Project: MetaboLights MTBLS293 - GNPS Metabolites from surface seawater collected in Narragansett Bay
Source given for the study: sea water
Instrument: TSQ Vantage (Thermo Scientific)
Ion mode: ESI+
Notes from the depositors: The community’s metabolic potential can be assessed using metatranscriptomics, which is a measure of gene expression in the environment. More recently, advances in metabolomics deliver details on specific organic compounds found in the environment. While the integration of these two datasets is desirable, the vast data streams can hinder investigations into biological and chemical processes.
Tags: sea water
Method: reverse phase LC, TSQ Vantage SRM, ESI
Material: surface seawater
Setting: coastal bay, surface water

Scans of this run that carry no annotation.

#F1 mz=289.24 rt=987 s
  84.0239,2
  108.9174,4
  136.8514,6
  144.9608,8
  149.1129,4
  154.9874,5
  188.8696,2
  201.1218,1
  217.0456,17
  219.0565,2
  220.9745,18
  225.9167,1
  228.9159,11
  231.2367,5
  232.8666,4
  238.1553,5
  240.8716,2
  242.8281,8
  246.7522,5
  247.8673,43
  253.1625,8
  254.0028,14
  256.3216,6
  261.1644,3
  262.2856,2
  264.1983,13
  271.1517,100
  272.1407,7

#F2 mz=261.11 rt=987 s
  101.0707,2
  119.1367,1
  129.1261,1
  184.1989,1
  187.1490,4
  199.1144,1
  200.9865,15
  205.0578,5
  215.0904,5
  216.1357,3
  217.1405,5
  217.9783,4
  219.0775,100
  220.2247,10
  225.1406,4
  229.1569,6
  232.2272,4
  243.0446,24
  244.2875,1
  245.2920,2
  246.0901,3

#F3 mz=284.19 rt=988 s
  95.1137,21
  99.9738,9
  119.0325,8
  134.0837,10
  135.0150,47
  142.9470,11
  145.9792,32
  148.9772,19
  174.0165,39
  184.1516,27
  196.9341,28
  198.0394,12
  198.7780,13
  200.1970,13
  211.9503,14
  222.8394,50
  224.2144,8
  225.2095,58
  238.2778,44
  238.9976,100
  241.1167,8
  247.0809,18
  249.1893,11
  256.2041,58
  265.3337,37
  265.9034,26
  267.1624,22
  275.2349,53

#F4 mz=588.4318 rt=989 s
  205.2443,7
  219.1635,4
  270.9091,4
  277.0043,2
  281.1148,2
  321.2873,3
  334.7722,8
  339.0114,3
  394.9632,2
  396.9626,2
  437.3918,7
  440.8606,2
  455.2318,4
  471.0716,3
  480.2092,1
  534.0741,5
  538.1248,1
  553.0507,15
  556.0314,5
  569.8057,1
  570.5272,26
  571.2450,100

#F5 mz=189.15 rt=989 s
  58.9889,1
  82.9780,1
  110.8938,1
  115.0855,8
  128.9746,15
  143.0962,5
  146.9493,10
  147.9610,7
  156.9861,18
  160.9492,2
  165.9791,2
  168.0108,16
  171.0639,100
  172.1868,1
  176.1754,1
  176.9706,3

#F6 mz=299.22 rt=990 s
  128.9461,6
  135.0833,2
  167.0070,2
  173.1308,6
  182.9032,2
  185.0187,21
  211.0156,5
  215.0340,3
  223.1659,2
  227.0360,9
  230.9244,3
  239.0782,11
  241.0206,3
  242.2795,2
  243.2822,3
  252.9584,52
  254.2369,4
  255.2211,6
  257.0287,2
  260.9771,2
  263.1726,17
  267.1600,100
  271.0738,9
  272.2385,4
  281.1847,47
  282.1259,3
  288.0709,4
  289.6825,3

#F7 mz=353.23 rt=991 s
  183.0513,1
  189.2281,1
  197.1561,3
  200.0975,2
  201.2457,2
  209.1347,4
  212.0353,1
  217.0694,2
  233.1839,2
  241.0058,4
  259.2115,2
  272.2620,7
  281.1925,10
  293.1491,2
  299.2740,37
  306.8037,2
  308.0948,2
  317.1408,34
  335.1010,100
  335.8204,3

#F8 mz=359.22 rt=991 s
  132.8529,4
  135.0721,3
  150.9380,3
  161.1094,11
  173.0414,16
  176.9536,3
  178.9429,7
  185.2217,9
  191.2470,8
  197.0176,10
  204.7803,6
  207.0194,10
  210.9242,3
  217.1549,4
  237.0437,7
  247.1546,3
  267.2332,5
  273.1996,4
  281.2375,4
  284.9802,14
  300.2319,3
  305.2677,4
  313.0373,8
  315.1527,3
  317.9585,7
  323.0075,25
  331.9020,3
  341.1337,100

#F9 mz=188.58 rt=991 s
  87.9540,1
  89.0916,2
  95.0024,1
  106.1124,1
  111.9862,1
  114.8725,2
  119.0961,1
  128.9207,2
  130.0515,2
  143.1071,11
  146.1789,2
  146.9464,2
  147.9133,13
  149.0023,1
  152.1242,8
  157.2035,2
  164.9957,3
  168.0097,100
  170.0320,35
  171.0332,70
  171.9469,1
  173.0972,2
  176.1514,8
  176.8334,8

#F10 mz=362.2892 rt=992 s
  164.0496,2
  179.0298,2
  184.0986,4
  201.2020,3
  209.0527,1
  261.1777,2
  266.3192,2
  267.1163,100
  268.9822,2
  279.0869,2
  280.0266,1
  281.1798,3
  287.3477,3
  291.9197,6
  298.9450,86
  300.2926,1
  301.1217,1
  317.1605,3
  321.1203,3
  327.0515,3
  339.2732,1
  343.9617,21
  345.2877,5
  353.2061,2

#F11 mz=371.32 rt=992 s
  110.9910,10
  129.0393,59
  146.9893,33
  149.0671,3
  180.8484,3
  199.1802,4
  211.0776,4
  220.1361,4
  237.1995,4
  238.2075,6
  258.9475,100
  263.0860,8
  264.3220,6
  286.8940,6
  304.7205,9
  311.1871,13
  318.1488,16
  322.2354,4
  324.8514,4
  325.6539,3
  329.0853,7
  329.8500,4
  335.0659,4
  335.8788,3
  339.1617,5
  352.9085,25
  354.2601,8
  355.1205,4

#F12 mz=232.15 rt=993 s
  89.0607,2
  106.9556,23
  146.1342,3
  148.0598,2
  170.0824,5
  173.1633,3
  174.1543,15
  174.9278,4
  176.0730,15
  190.7799,8
  196.0202,6
  203.2422,1
  204.0156,6
  211.1113,7
  214.1708,5
  215.0299,100

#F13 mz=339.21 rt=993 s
  105.9464,1
  164.8801,2
  169.1361,1
  224.9151,4
  231.0428,1
  233.1813,5
  235.1100,2
  251.1199,6
  256.2007,9
  263.1087,1
  264.9715,1
  266.0083,2
  267.2385,3
  268.8134,2
  275.9904,3
  279.1159,4
  289.1441,100
  290.1781,5
  294.1413,3
  297.6993,5
  303.2615,3
  303.9927,7
  307.2612,19
  321.0946,51
  330.0069,4

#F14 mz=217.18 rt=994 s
  72.9446,5
  111.0685,5
  119.0007,3
  123.1543,2
  127.0175,12
  128.9585,2
  129.9053,3
  143.1561,4
  146.9894,4
  152.9750,3
  154.9534,4
  157.0478,14
  157.9791,39
  160.0136,8
  170.9994,9
  173.0593,5
  175.1613,17
  175.8489,36
  181.1424,4
  185.0852,11
  187.2253,3
  189.1559,8
  190.2029,3
  196.0079,100
  199.1559,55
  200.2520,4
  202.0354,6
  205.0091,65

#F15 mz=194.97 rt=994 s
  57.9983,6
  88.9905,7
  106.8908,2
  120.9598,2
  125.0853,1
  133.0896,9
  134.9500,21
  136.0829,5
  137.1007,3
  137.9425,7
  148.9654,3
  151.0759,1
  153.0275,5
  153.8853,100
  162.9801,6
  165.9572,2
  167.1304,2
  174.0662,2
  176.1464,2
  177.0336,16
  179.0882,2

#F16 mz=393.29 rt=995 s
  149.0187,100
  149.9421,50
  150.9760,55
  166.8028,42
  167.9606,39
  168.8969,15
  219.1615,11
  223.1756,12
  231.1493,12
  238.2517,30
  263.0387,9
  269.1610,28
  279.9796,25
  281.1871,32
  293.0562,22
  295.2453,10
  296.9980,25
  298.0414,31
  301.3179,18
  304.8885,19
  323.2312,34
  331.0020,15
  346.9752,52
  350.8333,10
  355.4265,27
  371.3950,25
  375.2593,79
  376.4440,47

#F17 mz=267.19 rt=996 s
  83.0598,1
  94.9815,2
  109.1125,2
  110.9948,7
  120.9265,2
  123.0068,3
  131.0502,2
  133.1209,6
  135.0211,6
  137.0395,2
  139.1352,5
  147.1275,3
  149.1514,2
  151.1371,4
  155.0072,2
  156.9315,2
  161.0931,2
  165.1728,5
  171.1471,4
  179.1485,1
  181.0996,2
  189.1818,4
  203.1595,13
  208.0894,1
  221.2176,30
  225.2453,2
  231.0448,11
  249.1584,100

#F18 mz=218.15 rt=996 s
  90.9470,12
  100.0610,6
  104.9361,12
  114.1029,14
  120.0332,2
  125.9629,38
  128.9876,2
  130.9352,1
  132.9975,1
  139.9681,4
  143.1314,27
  144.9754,41
  159.1886,28
  161.0474,1
  168.9970,49
  173.0850,1
  175.9889,21
  176.8308,11
  187.0247,100
  188.1275,2
  190.0100,2
  197.1633,14
  200.0687,7
  201.1242,3
  206.9343,3

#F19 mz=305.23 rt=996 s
  140.9055,1
  145.1183,1
  147.0781,1
  151.0534,2
  155.1121,3
  158.9875,11
  173.1785,2
  178.9041,1
  180.9898,3
  218.2268,7
  219.0620,1
  223.1191,1
  225.1931,2
  237.1240,5
  241.9630,2
  251.2059,18
  255.0619,1
  258.9147,2
  264.0633,3
  269.0712,100
  273.2357,7
  281.8936,2
  287.0427,46
  288.2251,1

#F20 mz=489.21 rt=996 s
  234.8621,4
  253.1422,5
  262.9573,3
  268.1217,4
  268.8897,17
  299.3333,1
  317.0307,13
  353.9378,16
  370.7085,4
  373.2980,5
  389.0000,2
  391.2025,100
  409.4294,13
  425.8616,8
  427.1667,2
  429.2897,6
  443.1353,77
  445.0616,14
  448.0920,12
  453.1007,31
  471.1318,71
  471.8896,37
  480.4436,7

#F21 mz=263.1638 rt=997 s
  105.0709,6
  118.9966,20
  121.1146,6
  133.0116,13
  145.1369,16
  146.9790,51
  157.0526,28
  159.0827,71
  161.0747,46
  163.0120,16
  170.1013,12
  171.1302,10
  173.0881,16
  175.0771,25
  177.1872,8
  179.0991,8
  185.0571,68
  187.0005,9
  189.0735,63
  199.1515,18
  201.2041,10
  203.0846,100
  207.0073,75
  209.1593,13
  217.0061,22
  218.0888,23
  227.2211,35
  245.1285,80

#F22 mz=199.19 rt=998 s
  68.9615,3
  71.0634,2
  72.0470,2
  74.0406,4
  81.0052,2
  82.0157,3
  83.0713,5
  83.9526,3
  95.0490,3
  96.9339,6
  98.1110,7
  99.9195,3
  101.0322,2
  108.0753,3
  111.0042,2
  117.0119,4
  120.9464,4
  122.1541,4
  129.1627,3
  143.1005,5
  149.1060,2
  157.9647,100
  163.1309,3
  177.9405,16
  181.1236,18
  182.1685,2
  186.0322,2
  186.8626,5

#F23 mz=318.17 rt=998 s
  101.0820,2
  114.0783,11
  177.0406,19
  188.9988,7
  203.0468,22
  205.1683,20
  216.1183,2
  217.0439,44
  230.9653,8
  233.0961,10
  245.1947,3
  247.1635,4
  256.0769,2
  257.0735,2
  258.0826,4
  259.2305,10
  261.0033,2
  262.0654,28
  272.1186,4
  273.0267,7
  276.1786,5
  276.9135,3
  282.9889,2
  287.2079,3
  290.2381,6
  300.1253,100
  300.8378,5
  309.1257,4

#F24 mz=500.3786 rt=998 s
  225.2384,3
  263.0359,2
  291.7978,8
  321.2262,5
  350.3842,2
  357.2871,3
  383.3851,11
  384.4588,2
  385.1234,3
  400.9095,7
  402.3800,3
  409.1391,4
  410.3641,2
  421.4290,4
  425.4007,7
  429.2900,2
  439.0348,2
  455.4922,5
  464.0390,3
  465.3598,3
  471.1143,2
  482.3149,4
  483.1781,20
  484.1182,100
  492.7462,16
  494.5555,5

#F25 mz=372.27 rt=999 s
  128.8691,8
  147.0011,22
  147.9722,5
  157.1112,6
  192.1127,3
  203.1175,9
  221.1113,9
  238.0905,6
  238.8677,38
  241.2497,5
  252.1460,4
  258.9705,24
  259.8534,13
  265.3098,4
  273.0306,3
  283.3035,12
  285.2490,5
  291.1587,5
  301.1669,57
  312.2865,4
  319.1565,92
  326.2610,3
  330.3731,11
  331.0954,3
  335.9067,3
  337.0474,100
  354.1550,16
  355.0275,3

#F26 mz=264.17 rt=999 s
  119.9568,11
  133.1493,12
  147.0538,21
  147.9627,45
  158.0708,21
  159.0357,16
  160.0612,72
  161.1502,14
  161.9615,32
  171.0587,20
  172.1541,12
  174.1918,14
  176.1820,26
  186.1169,80
  188.1561,11
  188.9930,20
  190.0971,84
  200.1080,40
  202.0452,14
  203.0994,24
  204.1240,100
  207.0140,12
  208.1766,93
  210.1183,20
  218.0518,17
  219.1028,16
  228.0686,38
  246.1965,85

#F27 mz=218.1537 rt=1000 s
  91.0429,11
  104.9582,11
  105.9411,5
  114.0205,8
  115.0350,8
  119.9552,5
  126.0083,22
  127.0960,16
  129.1566,7
  134.8944,5
  137.1061,4
  140.0576,10
  143.0597,5
  144.0842,15
  145.0303,24
  145.9394,20
  159.1183,21
  160.1701,24
  170.0246,24
  174.1369,4
  175.9172,5
  176.9241,18
  177.9328,6
  187.0685,42
  188.0915,100
  191.1433,7
  201.1030,23
  203.2015,54

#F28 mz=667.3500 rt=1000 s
  391.3097,21
  480.9466,23
  513.0834,3
  519.9167,3
  614.1282,33
  620.6930,19
  629.1788,31
  648.9232,100

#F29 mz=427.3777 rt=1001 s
  128.9905,33
  147.0073,10
  165.2140,1
  166.9765,4
  235.7506,3
  251.2958,6
  257.2581,3
  268.9655,100
  275.2414,6
  287.0468,55
  301.2874,3
  315.2222,5
  323.1386,4
  339.1962,3
  363.2518,5
  366.0547,1
  366.6991,1
  373.9238,6
  381.1921,5
  383.9370,6
  385.3175,4
  385.9962,3
  391.2841,2
  392.2655,5
  395.0909,5
  409.1471,9
  418.3089,7

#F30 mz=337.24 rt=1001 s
  118.9805,3
  134.9753,5
  156.9162,2
  174.8817,6
  198.0917,2
  236.8582,1
  241.2327,3
  256.1118,2
  261.0674,3
  265.1660,2
  276.9945,13
  278.8601,1
  282.2994,1
  291.3228,6
  291.9584,1
  294.8448,2
  296.0220,9
  297.1255,1
  299.1314,1
  301.2961,53
  304.9977,3
  315.2726,5
  316.8683,1
  319.2312,100
  320.2481,7

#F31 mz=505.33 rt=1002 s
  161.0926,12
  175.9566,8
  232.1439,14
  273.0456,8
  282.9005,21
  306.1206,47
  325.0800,15
  328.2947,7
  331.1605,63
  333.2223,38
  389.6518,23
  391.2208,6
  427.2672,18
  445.4663,9
  447.2933,100
  448.3239,14
  458.8876,19
  460.5074,11
  469.3666,8
  487.2252,37

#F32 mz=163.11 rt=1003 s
  91.0099,1
  106.9380,22
  120.9112,2
  121.9232,3
  134.9792,100
  144.9387,1

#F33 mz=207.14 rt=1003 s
  68.9536,9
  82.9189,11
  84.9655,5
  94.8704,3
  96.9284,2
  111.0944,26
  121.0562,7
  122.9823,15
  124.8913,13
  131.0889,6
  137.0128,7
  139.1292,3
  144.9948,6
  147.0792,20
  149.1000,12
  151.1237,11
  161.0781,14
  163.1057,5
  165.0491,39
  171.1525,8
  175.2009,2
  178.9844,4
  182.9272,3
  186.0206,5
  189.0321,100
  190.0361,3
  193.1568,2
  198.0136,3

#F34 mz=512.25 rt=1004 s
  229.1539,35
  317.2500,3
  364.9107,32
  399.0472,12
  449.4107,21
  456.0451,36
  466.8468,20
  469.2689,27
  471.0268,9
  471.5603,79
  474.2065,17
  476.8798,28
  488.9164,15
  494.1723,100
  494.9097,41
  503.2627,60

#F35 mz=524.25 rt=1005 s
  290.9601,4
  293.1700,39
  317.2831,7
  328.0245,6
  348.6600,14
  371.2599,13
  374.4512,5
  391.2104,23
  426.1468,25
  466.3626,28
  470.9915,10
  489.1134,41
  492.2907,6
  495.8709,16
  506.5811,100
  507.2458,32
  514.8214,46
  515.4144,20

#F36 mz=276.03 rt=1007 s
  133.9887,4
  185.2393,10
  192.2174,8
  194.0692,4
  196.0276,3
  203.1565,13
  216.0843,24
  225.2457,5
  230.9686,1
  232.1273,9
  233.1640,9
  233.9693,16
  234.9987,100
  241.2073,4
  243.2264,7
  244.0271,3
  247.2734,12
  258.0878,5
  259.0927,17
  264.0655,9

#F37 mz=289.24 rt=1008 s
  137.1058,5
  145.1196,13
  168.8736,6
  184.1484,8
  187.2386,7
  189.0457,19
  207.0795,11
  210.9116,9
  217.0470,21
  219.0576,24
  220.8944,25
  226.9613,6
  228.0098,10
  229.2441,27
  231.1110,34
  232.8478,11
  234.1456,13
  235.0290,7
  243.1006,22
  244.0091,42
  245.2394,10
  246.2793,13
  247.0681,7
  247.8815,100
  253.1992,14
  262.1264,20
  271.2842,66
  272.0492,49

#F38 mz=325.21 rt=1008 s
  98.9988,1
  105.0585,1
  191.2209,2
  208.9346,3
  213.1075,3
  217.1277,2
  240.1294,1
  247.2478,2
  251.2640,6
  265.1760,1
  268.2344,22
  269.1521,100
  279.1889,3
  284.1443,2
  289.0815,4
  296.1556,1
  298.0720,2
  307.2037,21

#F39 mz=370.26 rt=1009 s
  133.0462,6
  138.9628,3
  219.0990,16
  229.0113,11
  247.0006,7
  254.1168,3
  259.0593,23
  270.1667,2
  275.9623,5
  278.1310,3
  278.8333,2
  281.2559,16
  282.9795,17
  299.0867,24
  311.1883,6
  316.3823,19
  317.2674,39
  321.3503,100
  324.2091,4
  325.2189,14
  326.2044,8
  328.1364,28
  329.3594,4
  334.9380,8
  342.8884,52
  351.2263,9
  352.2612,62
  353.2357,31

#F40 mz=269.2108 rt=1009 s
  106.9303,2
  123.0690,1
  140.1497,2
  150.0340,2
  170.0835,1
  183.9536,1
  192.0087,4
  205.9824,2
  216.1942,8
  226.0188,4
  233.7354,3
  238.9463,1
  252.1918,100
  252.9438,2

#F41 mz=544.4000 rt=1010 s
  160.9807,8
  176.7953,5
  219.1684,3
  233.0550,6
  252.1211,3
  335.2993,4
  337.2338,7
  355.1754,43
  358.3835,10
  373.1242,17
  388.3407,10
  414.2124,4
  417.0520,7
  447.0833,16
  461.4443,4
  463.9023,5
  476.8587,5
  481.0339,3
  498.9624,14
  499.4708,8
  500.9577,5
  502.9994,5
  506.2937,10
  509.5520,17
  512.9293,10
  526.4064,10
  527.0665,100
  527.5948,11

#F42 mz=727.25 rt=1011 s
  427.7086,53
  440.3333,3
  610.8484,41
  655.9537,29
  667.2163,52
  680.9523,24
  683.4766,45
  690.2994,12
  709.1542,100

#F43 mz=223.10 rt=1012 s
  90.9447,1
  136.9836,3
  141.0363,1
  149.0164,62
  150.0186,3
  155.8928,2
  158.9989,2
  161.0336,1
  163.0528,18
  165.1141,4
  167.1035,23
  172.0998,3
  172.9185,2
  176.9416,100
  178.1852,7
  178.9704,3
  182.2217,3
  187.2228,4
  191.0058,38
  195.1270,9
  199.8808,1
  202.1012,7
  204.8357,29
  206.1217,3
  207.0895,3
  213.8782,2

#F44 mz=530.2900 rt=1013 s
  184.1887,100
  233.0000,1
  291.3473,20
  375.1667,3
  407.2784,5
  427.2877,3
  438.0987,17
  447.4397,5
  449.1596,18
  467.1444,17
  484.1277,10
  488.7270,18
  494.7403,33
  511.7556,14
  512.3152,45
  523.0834,2

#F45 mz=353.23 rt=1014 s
  116.0178,2
  123.1168,1
  156.9534,2
  158.9436,1
  177.0292,1
  185.1141,2
  199.1504,4
  203.0967,2
  209.2133,3
  215.1546,2
  216.7554,2
  221.0235,2
  227.1633,4
  229.1635,2
  241.1573,2
  253.0283,3
  259.2260,4
  276.8285,2
  281.1414,9
  284.9477,1
  299.1239,37
  307.0055,4
  310.1142,2
  311.7568,3
  317.0709,86
  325.2959,2
  335.0954,100
  336.3632,1

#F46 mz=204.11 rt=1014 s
  72.0000,6
  82.8839,13
  83.8857,14
  92.9594,14
  94.1100,48
  104.9184,11
  119.0000,3
  122.0915,21
  126.0384,35
  144.0741,32
  146.9601,18
  151.0406,7
  158.1503,33
  158.9898,41
  160.8931,28
  161.8681,17
  162.9853,45
  172.1667,3
  176.1445,72
  177.1667,5
  180.8741,56
  186.0287,48
  187.1077,14
  188.0732,51
  188.9953,21
  192.1642,100

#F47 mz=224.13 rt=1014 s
  78.8978,2
  93.0945,16
  94.9627,2
  120.9991,11
  124.1432,6
  136.9510,4
  148.9341,10
  150.0034,4
  163.1624,4
  164.0840,5
  164.9292,60
  167.2116,3
  167.9791,3
  176.0316,3
  176.9962,14
  177.9798,16
  179.1277,4
  182.0924,8
  182.9125,100
  189.1628,20
  195.9273,8
  200.9421,8
  203.2435,11
  204.1184,3
  206.1156,15
  207.2413,33
  208.0778,12
  208.9980,2

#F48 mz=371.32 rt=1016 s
  110.9638,13
  128.9318,26
  138.8880,1
  146.9814,30
  227.2823,2
  233.2161,40
  240.8338,16
  243.1758,2
  259.0339,49
  260.2616,2
  264.2068,2
  283.2003,2
  288.8590,1
  291.0417,1
  300.0833,18
  301.8666,4
  312.8836,2
  321.8713,2
  323.2091,1
  325.2520,100
  326.2043,7
  327.1129,2
  335.1472,8
  343.2513,2
  353.3332,19
  354.1240,3
  355.3125,7
  357.0116,2

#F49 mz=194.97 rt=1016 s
  57.9243,3
  58.9032,1
  88.9921,7
  107.0325,2
  111.0257,1
  117.1244,2
  133.0839,6
  135.0733,20
  136.0174,5
  136.9868,2
  138.1095,3
  149.0596,3
  151.1256,3
  152.0747,1
  152.9019,8
  153.8445,100
  158.9865,3
  163.0413,4
  166.0908,1
  171.9941,2
  173.9433,2
  176.1404,2
  176.9889,13

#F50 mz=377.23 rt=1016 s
  119.0020,6
  136.1558,5
  143.1521,4
  149.1137,5
  187.0326,4
  191.1287,5
  219.0775,6
  220.0031,4
  225.1398,4
  234.9108,5
  259.1776,44
  265.1714,5
  277.2228,24
  278.7954,22
  280.9527,4
  297.2624,4
  299.3416,7
  314.1614,4
  317.0389,15
  320.0623,6
  331.2472,9
  332.2408,5
  341.4029,7
  345.1989,4
  349.1960,4
  358.1357,23
  359.2412,100
  360.1385,7

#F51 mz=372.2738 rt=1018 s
  147.8706,7
  151.0792,6
  187.9893,13
  193.0141,5
  205.2231,5
  217.8334,6
  218.9337,8
  220.1114,29
  227.0664,14
  237.0492,22
  237.9080,49
  259.1752,6
  263.1927,14
  283.9146,4
  287.0844,4
  302.2141,54
  306.3355,4
  313.0515,9
  319.1089,17
  320.1069,100
  327.0908,13
  329.3520,9
  331.9761,9
  337.2696,9
  337.9286,12
  355.1927,56
  356.3606,22
  364.6530,4
